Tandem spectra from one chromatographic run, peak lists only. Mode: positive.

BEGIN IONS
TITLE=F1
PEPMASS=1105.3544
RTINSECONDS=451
177.0551 33
178.0497 7
179.0684 18
195.0677 44
196.0701 9
197.0783 36
266.2005 9
339.0994 8
341.1250 7
357.1166 5
371.1136 15
372.1066 5
373.1236 45
373.3320 5
374.1264 8
389.1181 22
390.1338 14
390.1970 5
391.1401 100
391.2510 6
392.1389 27
517.1387 8
522.8210 5
535.1893 6
551.2002 7
553.1906 16
554.1966 15
711.2166 5
END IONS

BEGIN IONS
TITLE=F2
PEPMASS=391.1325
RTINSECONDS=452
81.0655 7
109.0650 5
117.0645 3
121.0619 10
135.0803 3
137.0632 4
145.0294 11
149.0615 11
150.0706 3
151.0773 5
161.0582 11
177.0547 100
177.1281 4
178.0562 13
179.0692 12
195.0699 15
203.0781 4
361.1830 3
END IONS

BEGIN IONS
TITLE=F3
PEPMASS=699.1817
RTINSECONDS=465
163.0388 100
164.0430 13
177.0567 13
181.0508 10
195.0704 5
325.0970 12
325.1581 5
326.1056 12
END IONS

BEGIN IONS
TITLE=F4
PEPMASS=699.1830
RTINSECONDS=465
163.0383 100
164.0489 4
177.0508 10
181.0628 13
307.0773 5
308.0829 3
313.0776 4
325.0904 13
469.1385 3
501.1554 3
END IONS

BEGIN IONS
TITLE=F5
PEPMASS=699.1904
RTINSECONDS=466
163.0387 100
164.0421 13
164.0746 6
177.0514 9
181.0483 7
195.0844 4
247.0645 5
295.0517 3
307.0825 5
325.0972 26
391.2581 5
END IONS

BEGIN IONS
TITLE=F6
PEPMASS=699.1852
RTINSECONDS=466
109.0365 5
163.0384 100
164.0411 18
177.0535 10
181.0526 11
182.0491 4
195.0640 7
196.0751 6
295.0525 6
307.0718 17
314.0834 6
325.0958 33
326.0919 6
END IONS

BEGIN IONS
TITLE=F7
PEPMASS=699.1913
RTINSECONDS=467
163.0395 100
164.0402 17
177.0588 12
181.0512 16
296.0634 6
307.0877 6
313.0915 5
325.0905 19
326.0948 8
358.1087 5
END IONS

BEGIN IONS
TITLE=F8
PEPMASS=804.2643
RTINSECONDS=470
151.0376 2
163.0373 8
291.0850 35
292.0891 11
309.0976 100
310.1002 23
311.0951 4
END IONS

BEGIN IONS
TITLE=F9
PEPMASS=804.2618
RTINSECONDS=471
163.0396 10
291.0847 41
292.0959 7
309.0964 100
309.2095 3
310.0982 19
311.0970 3
END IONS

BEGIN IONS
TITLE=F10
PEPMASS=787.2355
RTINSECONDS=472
163.0371 16
181.0405 4
237.2095 3
256.0388 3
265.1102 3
291.0859 33
292.0825 7
309.0971 100
310.0988 15
311.1058 3
769.2095 4
END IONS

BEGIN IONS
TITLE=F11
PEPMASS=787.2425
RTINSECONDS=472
163.0372 22
205.0721 3
215.1248 3
291.0863 32
292.0807 7
297.0757 3
309.0951 100
309.2406 4
310.1015 26
311.1101 5
361.2251 3
769.2557 3
END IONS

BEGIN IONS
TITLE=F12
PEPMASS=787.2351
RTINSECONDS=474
163.0387 28
291.0899 40
292.0897 11
309.0974 100
310.1020 16
357.2563 3
375.7363 4
435.2363 3
END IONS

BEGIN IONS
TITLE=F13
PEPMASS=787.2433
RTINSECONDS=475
163.0397 17
164.0391 3
291.0856 43
292.0906 8
292.1360 3
309.0960 100
310.1034 13
310.2552 3
326.1082 3
472.1012 3
616.2633 3
771.2511 3
END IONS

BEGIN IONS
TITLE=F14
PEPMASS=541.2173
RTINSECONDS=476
81.0758 4
93.0662 11
107.0868 5
108.1042 5
121.1029 22
122.1078 4
149.0579 29
149.0963 17
150.0574 7
150.0945 4
151.0370 4
159.0435 5
163.0855 5
166.9833 4
167.0661 5
167.1070 20
177.0539 100
178.0561 9
195.0655 43
196.0666 5
307.1344 6
339.1033 4
343.1495 19
344.1522 6
END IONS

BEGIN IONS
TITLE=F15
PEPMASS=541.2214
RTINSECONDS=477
93.0684 8
121.0635 5
121.1021 14
139.1092 3
149.0605 27
149.0904 7
150.0617 3
150.0953 3
151.1203 2
159.0461 3
167.0732 8
167.1066 24
168.1123 2
175.0438 3
177.0542 100
178.0579 13
195.0633 40
196.0779 4
279.1401 2
283.1442 2
297.1494 7
321.0920 3
325.1425 6
343.1559 14
344.1572 3
361.1584 4
END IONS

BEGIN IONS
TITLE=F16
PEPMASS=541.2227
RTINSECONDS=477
93.0688 7
121.0626 5
121.0993 17
122.1038 2
139.1105 3
149.0599 30
149.0946 10
159.0480 3
167.0697 12
167.1075 19
168.1070 4
177.0538 100
178.0572 17
195.0648 39
196.0680 5
279.1416 3
297.1495 2
307.1310 2
325.1447 6
339.1069 2
343.1523 21
344.1562 5
END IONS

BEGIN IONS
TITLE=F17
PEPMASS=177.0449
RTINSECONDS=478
65.0468 6
77.0381 100
78.0433 17
79.0566 33
81.0326 16
89.0376 10
91.0546 64
93.0695 61
95.0471 5
102.0483 7
103.0534 99
104.0621 11
105.0701 64
121.0621 25
131.0502 71
132.0526 20
134.0313 6
149.0623 12
149.0947 8
159.0451 35
162.0347 13
END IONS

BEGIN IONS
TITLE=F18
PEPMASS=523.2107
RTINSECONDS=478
79.0564 3
81.0716 3
93.0685 6
99.0413 3
107.0878 3
121.0658 3
121.1009 16
122.0986 3
145.0467 3
149.0587 28
149.0962 13
159.0457 3
166.0917 3
167.0733 7
167.1051 20
168.1024 3
177.0544 100
178.0592 8
179.0692 4
195.0657 31
196.0912 4
215.1195 2
279.1403 2
283.1797 3
297.1404 4
309.1796 3
325.1396 7
343.1541 9
END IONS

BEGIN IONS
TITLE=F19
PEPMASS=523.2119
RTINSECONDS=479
60.8995 3
79.0556 3
93.0726 6
107.0837 6
121.0675 3
121.1002 18
139.1207 4
149.0583 28
149.0968 12
150.0773 4
167.0750 9
167.1050 20
177.0554 100
177.1147 2
178.0562 11
179.0597 5
195.0641 39
196.0740 3
209.1543 3
279.1443 3
297.1441 5
315.1376 3
321.0965 3
325.1452 4
339.1013 4
343.1534 19
344.1545 5
469.1804 3
END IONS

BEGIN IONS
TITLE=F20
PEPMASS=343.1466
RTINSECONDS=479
77.0370 8
79.0539 27
91.0544 15
93.0708 64
105.0679 15
107.0849 23
121.0624 9
121.0980 46
131.0504 17
143.0918 9
149.0640 9
149.0948 14
159.0465 16
160.0480 8
170.1040 8
175.0394 79
177.0524 100
178.0608 10
183.0767 7
189.0583 13
199.1103 8
209.1275 8
215.1357 9
222.1008 8
225.0888 10
227.1004 11
251.1346 13
279.1466 12
END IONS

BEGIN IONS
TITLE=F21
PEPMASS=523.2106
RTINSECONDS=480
75.0413 4
93.0780 5
111.0791 4
121.0629 3
121.1009 23
122.1022 4
123.1128 3
149.0584 40
149.0885 8
150.0615 2
150.1018 3
159.0395 9
167.0686 19
167.1051 29
175.0353 3
177.0549 100
178.0586 15
195.0661 31
211.1031 3
235.2153 2
279.1545 4
287.1413 3
297.1435 4
307.1224 3
325.1481 10
343.1584 18
344.1508 6
484.9447 3
END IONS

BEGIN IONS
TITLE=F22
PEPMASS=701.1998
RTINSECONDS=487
127.0446 2
145.0311 2
151.0714 3
162.0749 4
163.0396 100
163.1488 2
164.0410 10
168.0412 2
177.0677 2
179.0724 15
181.0513 7
181.0838 6
197.0814 4
307.0860 4
313.0794 3
323.1148 2
325.0907 17
326.0930 4
327.0905 2
END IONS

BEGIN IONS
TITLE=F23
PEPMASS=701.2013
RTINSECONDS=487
163.0387 100
164.0392 8
177.0526 2
179.0697 21
180.0703 3
181.0477 14
197.0809 3
307.0776 5
325.0883 23
326.0996 4
359.1206 2
END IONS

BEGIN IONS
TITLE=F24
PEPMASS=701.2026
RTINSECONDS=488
109.0620 2
163.0385 100
163.1007 3
164.0400 7
179.0708 13
180.0825 3
181.0495 11
197.0818 5
307.0799 5
325.0951 22
326.0889 2
END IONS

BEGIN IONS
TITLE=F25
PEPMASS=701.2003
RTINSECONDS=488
151.0764 3
163.0389 100
164.0412 8
179.0709 17
181.0468 12
197.0791 5
307.0801 6
325.0910 27
326.1004 4
359.1176 3
END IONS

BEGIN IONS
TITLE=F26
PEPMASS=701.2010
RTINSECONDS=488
163.0396 100
164.0409 9
177.0520 2
179.0707 15
181.0495 10
197.0794 5
307.0839 3
325.0921 27
326.0927 6
341.1143 3
END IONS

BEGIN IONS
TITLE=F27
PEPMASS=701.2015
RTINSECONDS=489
163.0381 100
164.0419 10
177.0508 2
179.0707 17
180.0699 3
181.0495 10
197.0767 3
307.0768 4
325.0906 19
326.0897 3
END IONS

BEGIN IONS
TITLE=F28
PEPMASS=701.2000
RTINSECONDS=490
163.0401 100
164.0432 11
177.0563 2
179.0698 18
180.0701 2
181.0484 8
197.0784 5
307.0726 4
325.0900 26
326.0854 3
341.1113 2
359.1174 2
END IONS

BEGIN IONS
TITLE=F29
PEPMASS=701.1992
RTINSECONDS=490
163.0383 100
164.0441 9
177.0564 2
179.0695 12
180.0800 3
181.0467 10
197.0821 5
307.0846 4
325.0924 24
END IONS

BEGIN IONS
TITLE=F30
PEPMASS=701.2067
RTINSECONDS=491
163.0378 100
164.0427 9
177.0532 4
179.0698 19
181.0478 14
197.0810 4
307.0841 6
323.1175 3
325.0905 27
326.0909 4
359.1101 2
END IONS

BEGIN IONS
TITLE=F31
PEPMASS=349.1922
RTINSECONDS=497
71.0476 7
83.0840 7
95.0835 6
116.0533 6
117.0636 8
127.1127 30
131.0829 7
135.0367 7
160.1359 6
161.0495 6
163.0726 7
183.1188 10
187.0707 9
203.0654 10
225.1271 23
226.1406 9
227.1048 15
229.1228 8
231.1045 9
259.1365 6
295.1661 19
296.1629 9
313.1788 93
314.1809 24
315.1911 8
331.1925 100
332.2049 10
349.1900 13
END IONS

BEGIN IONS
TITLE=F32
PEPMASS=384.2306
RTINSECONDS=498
71.0456 4
109.0984 4
127.1124 7
187.0800 5
199.0828 3
199.1396 4
204.0786 5
215.0986 4
225.1279 14
227.1037 7
239.0982 4
243.0999 4
243.1370 7
295.1692 25
295.2209 7
313.1764 61
314.1889 8
331.1901 100
331.2979 5
332.1929 24
333.1837 6
349.2030 15
350.1990 5
356.1317 3
END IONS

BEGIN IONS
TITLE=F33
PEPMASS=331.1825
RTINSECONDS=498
71.0496 51
83.0844 15
91.0524 14
93.0672 18
99.0768 13
105.0369 11
107.0519 13
109.1067 10
111.0406 11
127.1107 65
129.0675 12
131.0489 56
135.0432 12
143.0828 21
149.0956 28
155.0865 12
187.0768 15
199.0767 10
203.0674 13
204.0790 30
205.0852 100
206.0900 18
209.0908 10
225.1284 19
295.1670 12
313.1736 56
313.2607 20
314.1842 24
END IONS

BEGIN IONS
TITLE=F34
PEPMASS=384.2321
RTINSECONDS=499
91.0796 3
99.0779 3
113.0924 3
127.1150 7
128.1147 2
135.0693 2
141.0700 3
161.0622 3
183.1134 2
185.1092 3
187.0735 3
203.0690 6
210.1240 3
225.1305 9
226.1312 4
227.1055 6
228.1051 3
239.1098 2
243.0944 2
247.1232 3
295.1709 11
296.1747 5
313.1766 52
314.1819 13
331.1906 100
332.1906 23
349.1983 14
350.2190 3
END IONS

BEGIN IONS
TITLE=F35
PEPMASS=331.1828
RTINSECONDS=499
67.0535 7
71.0485 41
83.0856 12
91.0537 7
105.0336 8
109.0999 12
121.1012 12
127.1119 54
128.1117 9
129.0690 27
131.0494 45
132.0496 8
133.0652 10
135.0422 11
149.0959 19
150.0983 8
185.0942 8
187.0770 9
187.1147 7
203.0714 12
204.0825 19
205.0862 100
206.0870 13
225.1305 13
227.1047 7
295.1691 11
313.1786 57
314.1937 15
END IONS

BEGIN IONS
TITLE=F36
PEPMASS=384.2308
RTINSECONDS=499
71.0547 3
99.0812 3
100.0876 2
111.0791 2
127.1131 5
187.0725 3
203.0707 4
225.1295 12
226.1359 2
227.1074 4
257.1266 2
289.1918 2
295.1696 8
296.1695 3
313.1820 50
314.1814 13
315.1874 2
331.1905 100
332.1902 24
333.2030 3
349.2096 8
350.2041 2
END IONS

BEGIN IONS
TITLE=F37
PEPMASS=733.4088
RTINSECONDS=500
257.1143 3
313.1765 8
314.1793 2
331.1895 100
332.1945 21
349.1983 22
350.2017 4
END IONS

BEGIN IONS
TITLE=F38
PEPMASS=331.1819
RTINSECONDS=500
71.0491 29
81.0682 16
83.0847 13
91.0547 15
105.0340 11
107.0483 19
109.1007 16
121.1157 14
127.1129 100
128.1147 10
129.0690 19
131.0490 78
132.0512 10
135.0406 14
141.0732 13
145.0640 11
149.0919 20
187.0750 20
201.0917 18
203.0711 14
204.0807 39
205.0854 93
206.0865 20
225.1193 20
227.1048 18
295.1698 31
313.1793 80
314.1789 20
END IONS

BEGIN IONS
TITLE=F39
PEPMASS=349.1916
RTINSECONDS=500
71.0488 10
109.0954 4
111.0851 4
127.1105 28
129.0652 5
141.0689 5
143.0839 5
149.0594 7
149.0910 4
155.0842 4
173.0585 4
183.1159 9
187.0762 6
203.0704 7
205.0840 7
209.0952 4
215.1043 4
225.0903 5
225.1272 30
226.1358 5
227.1027 11
239.1107 4
295.1694 14
313.1785 70
314.1803 17
331.1884 100
332.1926 14
333.1899 6
END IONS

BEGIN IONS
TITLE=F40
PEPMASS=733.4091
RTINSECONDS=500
257.1248 2
313.1780 12
314.1830 2
331.1901 100
332.1909 24
333.1887 2
349.1981 21
350.2043 4
END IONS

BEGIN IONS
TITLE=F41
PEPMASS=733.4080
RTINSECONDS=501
257.1186 2
313.1787 10
314.1868 3
331.1895 100
332.1927 22
333.1947 4
349.2003 21
350.2028 5
END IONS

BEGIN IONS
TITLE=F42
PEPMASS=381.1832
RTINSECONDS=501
77.0380 6
81.0711 6
83.0836 4
97.0963 4
121.0672 5
123.1163 11
149.0567 21
169.1200 6
177.0497 23
183.1106 4
187.0710 5
187.1268 5
204.0737 5
225.1214 14
227.1129 7
255.0966 5
295.1708 16
313.1783 75
331.1914 100
331.3445 4
349.1976 15
END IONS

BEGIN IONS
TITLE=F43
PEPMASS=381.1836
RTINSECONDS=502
71.0502 4
81.0703 7
95.0836 4
121.0643 5
123.1171 12
127.1079 4
149.0577 35
151.1067 4
159.0430 9
161.0568 5
169.1221 4
169.1434 5
175.0360 8
177.0535 27
187.0762 7
205.0951 4
225.1271 12
227.1098 5
227.1324 6
243.1302 7
247.1435 4
295.1700 11
299.1627 4
313.1826 52
327.1445 4
331.1936 100
345.1626 5
349.2137 11
END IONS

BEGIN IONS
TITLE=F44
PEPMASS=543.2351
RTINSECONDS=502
81.0674 4
121.0635 7
123.1145 12
149.0614 17
151.1129 5
159.0414 5
167.0702 13
169.1219 60
170.1253 10
175.0417 6
176.0438 4
177.0549 100
178.0562 15
187.1294 10
195.0620 23
196.0660 5
197.1128 3
299.1608 3
317.1732 4
318.1946 2
327.1610 16
328.1513 3
345.1687 80
346.1721 17
347.1795 3
363.1789 19
364.1924 5
381.1880 4
END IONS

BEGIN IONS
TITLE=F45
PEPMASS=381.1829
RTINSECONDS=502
69.0681 5
71.0487 5
81.0676 12
85.0646 5
91.0506 5
99.0788 8
111.0815 7
117.0801 4
121.0673 12
123.1186 28
124.1276 5
133.1200 5
149.0578 53
150.0705 5
151.1129 9
159.0431 7
167.0664 5
169.1199 23
170.1307 8
177.0556 65
178.0546 9
195.0714 8
225.1255 6
227.1102 13
295.1688 8
313.1797 41
331.1900 100
349.1947 7
END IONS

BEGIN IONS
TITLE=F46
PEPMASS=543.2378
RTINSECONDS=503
81.0702 3
95.0835 2
123.1151 13
149.0597 19
150.0612 3
151.1142 3
159.0418 6
167.0703 9
169.1224 59
170.1257 6
175.0401 8
177.0551 100
178.0582 16
187.1329 8
195.0636 23
299.1633 5
300.1806 2
317.1699 4
321.0931 2
327.1573 18
345.1714 66
346.1745 15
363.1758 7
364.1740 3
381.2023 3
END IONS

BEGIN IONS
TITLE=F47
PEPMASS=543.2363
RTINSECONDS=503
81.0702 4
123.1167 16
124.1173 2
149.0586 15
151.1122 5
159.0436 4
167.0689 6
169.1216 58
170.1304 4
175.0390 4
177.0544 100
178.0586 13
179.0671 3
187.1319 8
195.0665 21
196.0633 2
197.1185 2
299.1624 3
317.1763 4
327.1579 15
328.1587 3
345.1697 58
346.1730 13
347.1741 3
363.1814 15
381.2001 3
END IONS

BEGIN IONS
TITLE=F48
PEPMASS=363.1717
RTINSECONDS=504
67.0540 5
71.0555 4
81.0679 12
89.0678 4
93.0716 6
95.0872 13
97.0970 7
103.0509 6
105.0671 6
121.0647 8
121.1025 5
123.1216 28
124.1404 4
131.0479 8
134.0382 4
149.0590 32
150.0606 8
151.1084 12
159.0429 9
167.1022 5
175.0439 7
177.0539 100
178.0560 12
205.0855 5
215.0696 4
315.1671 5
327.1589 5
329.1512 5
END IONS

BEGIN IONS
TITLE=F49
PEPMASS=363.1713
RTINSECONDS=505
81.0684 9
89.0562 6
91.0539 7
94.0734 7
95.0846 13
96.0840 4
97.1040 4
105.0680 7
121.0660 12
123.1154 34
131.0472 5
133.1032 5
149.0612 45
150.0607 9
151.1138 7
159.0471 20
175.0383 6
177.0539 100
178.0556 11
299.1584 6
END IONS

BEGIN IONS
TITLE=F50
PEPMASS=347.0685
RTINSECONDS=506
71.0455 13
71.0649 13
81.0686 29
95.0851 29
107.0461 12
123.1134 24
123.1349 21
127.1079 30
129.0694 17
149.0588 23
159.0483 17
173.0694 13
175.0365 18
177.0544 26
203.0685 14
225.1238 24
227.1044 19
230.0515 12
286.0477 32
295.1677 16
313.1809 76
314.0368 60
315.0454 25
331.0482 15
331.1911 100
332.0533 81
333.0597 26
334.0551 20
END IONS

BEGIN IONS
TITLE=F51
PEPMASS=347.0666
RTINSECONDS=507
71.0491 23
81.0713 12
95.0860 12
109.1007 17
123.1187 14
127.1044 12
130.0834 10
131.0830 11
145.1006 11
149.0576 21
149.0947 13
159.0447 18
175.0443 10
177.0497 16
205.1291 9
225.1345 20
227.1083 20
286.0465 68
295.1676 15
298.1800 12
303.1271 10
313.1764 43
314.0392 52
315.0445 15
318.0707 10
331.1843 44
332.0516 100
333.0596 15
END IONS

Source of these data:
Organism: Eremophila tietkensii
Instrument: micrOTOF-Q II
Study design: Leaf extracts of 291 species and subspecies of the plant tribe Myoporeae, mainly Eremophila, were profiled by untargeted LC-MS/MS to build a molecular network of chemical diversity. Samples are grouped by phylogenetic clade, leaf traits, pollination, distribution and traditional use. Pooled QC samples are included.
Sample: phylogenetic clade: h11; setting: eremean; material: leaf extract
Data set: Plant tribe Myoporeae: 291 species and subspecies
